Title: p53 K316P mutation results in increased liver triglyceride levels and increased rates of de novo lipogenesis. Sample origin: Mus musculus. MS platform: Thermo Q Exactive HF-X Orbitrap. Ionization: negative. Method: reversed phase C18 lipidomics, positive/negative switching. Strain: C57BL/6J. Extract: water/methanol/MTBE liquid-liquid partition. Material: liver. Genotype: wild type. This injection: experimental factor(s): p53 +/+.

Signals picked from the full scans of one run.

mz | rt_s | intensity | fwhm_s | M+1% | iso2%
542.0894 | 1122 | 1.2e5 | 37 | - | -
297.1534 | 1122 | 1.0e5 | 7 | - | -
258.0204 | 1122 | 9.5e4 | 19 | - | -
863.5483 | 1124 | 3.8e5 | 11 | - | -
331.0219 | 1126 | 1.1e5 | 61 | - | -
497.0956 | 1126 | 1.1e5 | 16 | - | -
1198.8193 | 1126 | 9.9e4 | 20 | - | -
306.9998 | 1127 | 9.7e4 | 15 | - | -
327.0058 | 1128 | 9.3e4 | 36 | - | -
221.8423 | 1128 | 7.9e4 | 20 | - | -
863.5894 | 1129 | 1.4e5 | 13 | - | -
219.8452 | 1129 | 1.2e5 | 25 | - | -
1765.9427 | 1129 | 8.7e4 | 16 | - | -
630.0428 | 1130 | 1.1e5 | 11 | - | -
498.0426 | 1130 | 9.9e4 | 17 | - | -
862.5268 | 1131 | 1.7e5 | 13 | - | -
314.9872 | 1132 | 9.8e4 | 18 | - | -
862.6320 | 1133 | 3.1e5 | 13 | - | -
218.7196 | 1133 | 1.5e5 | 7 | - | -
235.9260 | 1134 | 1.0e5 | 10 | - | -
863.5295 | 1135 | 4.6e5 | 13 | - | -
861.5945 | 1135 | 8.6e4 | 13 | - | -
683.0449 | 1138 | 1.3e5 | 53 | - | -
206.9723 | 1138 | 1.3e5 | 14 | - | -
454.0369 | 1139 | 1.3e5 | 55 | - | -
254.9861 | 1139 | 8.6e4 | 18 | - | -
863.5028 | 1140 | 2.6e5 | 14 | - | -
302.2059 | 1140 | 1.2e5 | 28 | - | -
861.6061 | 1140 | 1.2e5 | 26 | - | -
284.0202 | 1140 | 9.2e4 | 15 | - | -
242.9863 | 1140 | 8.7e4 | 11 | - | -
894.0454 | 1141 | 1.1e5 | 20 | - | -
863.6081 | 1142 | 1.7e5 | 14 | - | -
228.9468 | 1143 | 7.4e4 | 20 | - | -
862.6074 | 1145 | 4.5e5 | 14 | - | -
269.2126 | 1145 | 7.1e4 | 11 | - | -
440.9994 | 1146 | 1.1e5 | 9 | - | -
286.9930 | 1148 | 9.6e4 | 35 | - | -
266.9865 | 1148 | 8.5e4 | 22 | - | -
302.0308 | 1149 | 1.3e5 | 38 | - | -
